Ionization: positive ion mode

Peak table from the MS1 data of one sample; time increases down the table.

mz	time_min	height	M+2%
581.831	3.79	5.6e1	-
609.060	3.79	3.4e1	-
635.037	3.80	6.3e1	-
681.025	3.80	6.0e1	-
1794.189	3.80	5.0e1	-
585.965	3.80	4.3e1	-
1193.180	3.80	3.0e1	-
724.008	3.80	2.9e1	-
600.064	3.80	2.3e1	-
610.051	3.80	2.1e1	-
561.088	3.80	1.6e1	-
1796.163	3.81	3.6e1	-
629.097	3.81	2.4e1	-
177.055	3.83	2.3e1	-
605.081	3.83	2.0e1	-
407.142	3.83	1.8e1	-
158.003	3.84	2.9e1	-
607.568	3.85	4.7e1	-
607.053	3.85	1.8e1	-
1216.103	3.86	5.8e1	-
436.151	3.86	2.2e1	-
617.061	3.86	1.4e1	-
636.049	3.86	2.6e1	-
246.189	3.86	2.4e1	-
600.573	3.87	2.6e1	-
1199.124	3.88	5.0e1	45
599.567	3.88	3.1e1	-
1709.301	3.89	7.0e1	-
1183.116	3.89	6.9e1	-
587.092	3.89	6.3e1	-
619.042	3.89	4.8e1	-
330.540	3.89	2.1e1	-
549.090	3.89	1.8e1	-
1168.174	3.89	1.4e1	-
618.031	3.90	3.1e1	-
463.151	3.91	4.7e1	-
524.120	3.91	3.3e1	-
664.027	3.92	5.9e1	-
458.194	3.92	4.6e1	-
666.024	3.92	2.1e1	-
449.084	3.92	7.3e1	-
665.038	3.92	5.9e1	-
401.142	3.92	1.8e1	-
403.116	3.92	1.6e1	-
436.150	3.94	2.5e1	-
325.120	3.97	3.9e1	-
640.237	3.97	2.9e1	-
177.053	3.97	2.2e1	-
175.147	3.98	7.7e1	-
113.968	3.98	5.2e1	-
186.957	3.98	3.7e1	-
158.006	3.99	2.8e1	-
111.026	3.99	2.7e1	-
111.990	4.00	1.6e1	-
207.135	4.01	4.1e1	-
409.163	4.01	1.9e1	-
156.963	4.01	1.5e1	-
158.001	4.02	2.4e1	-
111.023	4.03	2.8e1	-
401.147	4.03	2.2e1	-
619.033	4.05	6.2e1	-
591.569	4.05	4.6e1	-
452.205	4.05	4.5e1	-
1748.218	4.06	7.2e1	-
1151.185	4.06	6.7e1	-
707.999	4.06	2.1e1	-
588.106	4.07	2.8e1	-
1520.148	4.08	5.5e1	-
925.127	4.08	2.8e1	-
1406.071	4.09	2.8e1	-
435.993	4.10	3.7e1	-
471.059	4.11	2.2e1	-
169.046	4.12	3.3e1	-
186.956	4.12	2.2e1	-
481.074	4.12	1.6e1	-
757.160	4.13	5.6e1	-
619.039	4.14	6.9e1	-
589.093	4.15	2.4e1	-
331.539	4.15	1.7e1	-
1151.184	4.16	5.3e1	65
592.569	4.16	5.1e1	-
1746.199	4.16	3.7e1	-
659.044	4.16	2.4e1	-
1167.150	4.16	2.0e1	-
664.026	4.17	6.2e1	-
1187.130	4.17	2.3e1	-
186.962	4.19	2.5e1	-
697.129	4.19	1.4e1	-
159.103	4.19	5.3e1	-
484.201	4.20	5.2e1	-
1159.217	4.20	4.5e1	-
633.063	4.21	2.1e1	-
577.112	4.22	7.0e1	-
694.036	4.22	3.3e1	-
177.056	4.22	2.5e1	-
607.578	4.22	1.6e1	-
757.167	4.24	7.4e1	-
113.968	4.24	3.9e1	-
493.115	4.24	3.3e1	-
655.155	4.24	2.9e1	-
102.019	4.24	1.4e1	-
627.999	4.24	1.4e1	-
627.303	4.25	1.4e1	-
548.185	4.27	2.9e1	-
595.700	4.28	2.8e1	-
1211.197	4.29	3.8e1	-
1836.232	4.29	2.6e1	-
945.080	4.29	1.4e1	-
529.011	4.30	4.1e1	-
595.884	4.30	3.3e1	-
563.168	4.30	1.6e1	-
600.831	4.30	1.4e1	-
552.284	4.30	4.3e1	-
633.076	4.30	3.8e1	-
946.104	4.30	1.4e1	-
647.043	4.30	1.3e1	-
435.191	4.31	2.8e1	-
338.075	4.32	5.0e1	-
622.075	4.33	2.2e1	-
112.020	4.33	1.5e1	-
130.012	4.33	1.4e1	-
738.092	4.36	3.2e1	-
593.109	4.38	4.1e1	-
355.082	4.39	5.7e1	-
542.172	4.39	5.4e1	-
433.103	4.40	1.9e1	-
663.084	4.41	4.0e1	-
720.054	4.41	1.9e1	-
625.728	4.42	5.0e1	-
1873.334	4.42	4.6e1	-
1273.195	4.42	4.5e1	-
682.059	4.42	2.2e1	-
219.093	4.43	6.7e1	-
680.054	4.43	5.8e1	-
819.138	4.43	3.4e1	-
1306.154	4.43	2.7e1	-
801.125	4.43	2.6e1	-
805.048	4.45	1.3e1	-
804.703	4.46	4.5e1	-
158.004	4.46	3.0e1	-
804.374	4.47	6.8e1	-
570.091	4.47	3.3e1	-
580.133	4.47	2.8e1	-
468.197	4.47	3.7e1	-
155.036	4.47	1.8e1	-
603.271	4.47	1.3e1	-
141.962	4.48	4.3e1	-
112.021	4.49	1.4e1	-
113.969	4.50	6.6e1	-
736.682	4.50	5.5e1	-
593.114	4.51	5.2e1	-
182.985	4.51	1.6e1	-
102.014	4.51	1.5e1	-
577.118	4.52	6.7e1	-
653.089	4.52	6.3e1	-
112.018	4.52	1.3e1	-
332.203	4.53	5.6e1	-
715.097	4.53	3.6e1	-
699.088	4.53	1.6e1	-
515.198	4.53	1.6e1	-
624.116	4.53	1.3e1	-
737.040	4.54	1.5e1	-
201.126	4.54	1.4e1	-
279.163	4.55	7.4e1	-
434.089	4.55	6.6e1	-
711.132	4.57	1.6e1	-
111.023	4.57	3.5e1	-
141.964	4.58	3.2e1	-
111.022	4.58	2.8e1	-
566.135	4.58	2.1e1	-
463.087	4.58	1.5e1	-
186.958	4.60	2.7e1	-
154.988	4.61	1.8e1	-
363.123	4.62	7.3e1	-
370.223	4.62	6.6e1	-
378.079	4.62	6.5e1	-
379.083	4.62	3.5e1	-
342.203	4.63	7.5e1	-
356.214	4.63	6.0e1	-
500.229	4.63	2.3e1	-
113.967	4.63	5.0e1	-
597.118	4.63	1.9e1	-
369.102	4.65	2.6e1	-
130.011	4.65	1.7e1	-
401.116	4.66	1.8e1	-
171.989	4.66	1.3e1	-
543.160	4.67	2.0e1	-
577.118	4.68	7.5e1	-
933.204	4.72	2.1e1	-
445.078	4.73	2.6e1	-
186.958	4.73	2.5e1	-
544.028	4.73	2.2e1	-
448.075	4.74	5.3e1	-
316.031	4.74	1.5e1	-
831.170	4.74	6.5e1	-
112.019	4.74	1.6e1	-
408.163	4.76	3.5e1	-
699.000	4.76	3.0e1	-
699.339	4.77	1.9e1	-
130.009	4.78	1.5e1	-
141.961	4.79	3.9e1	-
102.020	4.80	2.2e1	-
114.973	4.80	1.3e1	-
111.988	4.81	1.4e1	-
450.198	4.82	3.6e1	-
758.612	4.82	1.6e1	-
500.240	4.83	6.5e1	-
450.205	4.83	4.8e1	-
428.049	4.84	5.9e1	-
147.047	4.84	4.6e1	-
1657.221	4.84	4.2e1	-
482.226	4.84	1.5e1	-
165.054	4.84	1.4e1	-
828.113	4.85	6.9e1	-
678.049	4.85	4.9e1	-
834.157	4.85	2.7e1	-
859.064	4.85	1.7e1	-
801.827	4.85	6.0e1	-
799.135	4.85	4.5e1	-
817.150	4.85	3.5e1	-
479.081	4.86	2.6e1	-
812.605	4.87	6.6e1	-
565.124	4.87	2.8e1	-
1542.284	4.88	6.4e1	-
813.127	4.89	5.2e1	-
797.603	4.89	4.7e1	-
414.039	4.89	1.6e1	-
649.040	4.90	4.5e1	-
625.133	4.91	4.4e1	-
641.137	4.91	2.5e1	-
463.096	4.92	5.8e1	-
677.148	4.92	4.1e1	-
515.123	4.94	5.0e1	-
596.118	4.95	4.5e1	-
110.024	4.95	1.5e1	-
567.138	4.96	7.7e1	-
433.092	4.96	2.1e1	-
182.192	4.97	5.9e1	-
330.155	4.97	2.9e1	-
355.105	4.98	5.9e1	-
624.229	4.98	5.8e1	-
624.241	4.99	6.3e1	-
154.988	4.99	1.9e1	-
113.970	5.00	5.8e1	-
111.987	5.00	2.0e1	-
130.010	5.00	1.7e1	-
189.090	5.01	4.1e1	-
438.079	5.02	3.5e1	-
158.006	5.02	3.4e1	-
831.154	5.02	1.6e1	-
565.119	5.03	6.6e1	-
569.787	5.03	3.9e1	-
738.066	5.04	6.2e1	-
594.231	5.04	2.6e1	-
539.148	5.05	2.1e1	-
237.109	5.06	3.4e1	-
545.160	5.06	1.9e1	-
655.131	5.07	4.5e1	-
339.069	5.07	1.4e1	-
113.969	5.08	6.6e1	-
186.955	5.09	4.0e1	-
154.994	5.09	1.5e1	-
442.203	5.10	6.1e1	-
1071.236	5.10	3.5e1	-
594.218	5.10	3.3e1	-
127.043	5.11	3.2e1	-
133.107	5.13	5.3e1	-
133.103	5.14	7.1e1	-
209.152	5.14	3.8e1	-
788.159	5.15	3.0e1	-
110.020	5.16	1.6e1	-
154.985	5.17	2.0e1	-
656.124	5.17	1.6e1	-
588.282	5.18	1.6e1	-
601.142	5.19	3.5e1	-
297.213	5.19	3.3e1	-
1071.255	5.19	2.7e1	-
565.127	5.19	1.8e1	-
130.010	5.19	1.5e1	-
111.021	5.20	3.4e1	-
333.117	5.20	2.4e1	-
503.162	5.21	4.0e1	-
786.147	5.22	3.9e1	-
796.222	5.22	2.1e1	-
743.207	5.23	2.1e1	-
463.096	5.23	1.6e1	-
401.142	5.23	4.7e1	-
123.048	5.23	4.4e1	-
263.962	5.23	3.8e1	-
817.152	5.23	3.2e1	-
777.199	5.23	2.5e1	-
818.170	5.23	2.5e1	-
105.039	5.24	5.0e1	-
867.200	5.24	1.5e1	-
695.194	5.24	1.4e1	-
141.963	5.26	3.3e1	-
163.042	5.27	2.7e1	-
829.118	5.29	4.8e1	-
989.192	5.29	3.5e1	-
1017.169	5.29	3.5e1	-
330.065	5.29	2.9e1	-
771.161	5.30	3.7e1	-
522.223	5.30	3.7e1	-
1500.177	5.30	1.9e1	-
593.023	5.31	2.4e1	-
633.027	5.32	2.7e1	-
735.156	5.33	3.0e1	-
805.199	5.33	1.6e1	-
186.958	5.34	3.5e1	-
801.161	5.35	6.4e1	-
191.140	5.35	2.8e1	-
133.105	5.35	2.6e1	-
169.978	5.36	1.9e1	-
111.991	5.36	1.3e1	-
835.194	5.40	7.0e1	-
520.197	5.40	5.7e1	-
128.954	5.40	4.9e1	-
130.010	5.40	1.6e1	-
757.141	5.40	1.3e1	-
835.205	5.40	6.5e1	-
113.967	5.44	5.5e1	-
186.958	5.45	3.2e1	-
149.028	5.45	2.4e1	-
115.972	5.45	1.8e1	-
685.131	5.45	4.7e1	-
113.970	5.47	5.8e1	-
721.170	5.47	2.5e1	-
509.108	5.48	3.4e1	-
158.001	5.48	3.0e1	-
805.206	5.49	3.0e1	-
283.147	5.49	2.3e1	-
741.146	5.50	3.9e1	-
339.073	5.51	3.9e1	-
963.187	5.51	2.5e1	-
331.068	5.51	6.0e1	-
515.120	5.52	6.3e1	-
492.087	5.54	2.2e1	-
110.021	5.55	1.7e1	-
835.190	5.57	5.5e1	-
128.957	5.57	5.2e1	-
695.158	5.58	2.5e1	-
751.024	5.58	1.8e1	-
130.012	5.59	2.0e1	-
112.021	5.59	1.9e1	-
130.008	5.62	1.6e1	-
695.180	5.62	1.5e1	-
100.516	5.62	1.4e1	-
468.208	5.63	5.7e1	-
997.235	5.63	2.7e1	-
110.027	5.63	1.9e1	-
169.981	5.63	1.4e1	-
493.104	5.64	7.0e1	-
771.176	5.67	6.5e1	-
429.093	5.67	3.1e1	-
100.514	5.68	1.4e1	-
177.053	5.68	1.3e1	-
431.165	5.70	4.6e1	-
331.070	5.70	1.7e1	-
791.214	5.71	6.0e1	-
711.136	5.72	3.8e1	-
158.005	5.72	3.3e1	-
285.160	5.74	5.9e1	-
111.992	5.74	1.4e1	-
110.020	5.75	1.7e1	-
492.101	5.76	1.8e1	-
549.101	5.78	2.5e1	-
1125.820	5.79	2.6e1	-
111.984	5.79	1.6e1	-
112.020	5.80	1.8e1	-
817.148	5.81	3.1e1	-
659.114	5.81	2.2e1	-
1128.068	5.81	1.7e1	-
1315.019	5.81	1.4e1	-
1312.822	5.84	1.8e1	-
154.988	5.84	2.1e1	-
925.235	5.86	3.3e1	-
141.963	5.87	4.9e1	-
1052.013	5.87	1.7e1	-
121.031	5.89	2.3e1	-
237.951	5.90	4.9e1	-
439.143	5.91	1.5e1	-
158.004	5.92	3.0e1	-
689.162	5.93	6.0e1	-
169.980	5.94	1.6e1	-
367.083	5.95	5.4e1	-
717.160	5.95	3.9e1	-
115.971	5.95	2.2e1	-
102.021	5.95	1.5e1	-
660.149	5.95	1.7e1	-
801.154	5.96	2.5e1	-
111.986	5.96	2.3e1	-
791.221	5.96	1.6e1	-
687.142	5.98	7.0e1	-
742.149	5.98	3.5e1	-
115.968	5.98	1.9e1	-
130.972	6.00	6.4e1	-
128.954	6.00	5.1e1	-
130.013	6.00	2.0e1	-
159.968	6.01	1.4e1	-
169.975	6.02	1.8e1	-
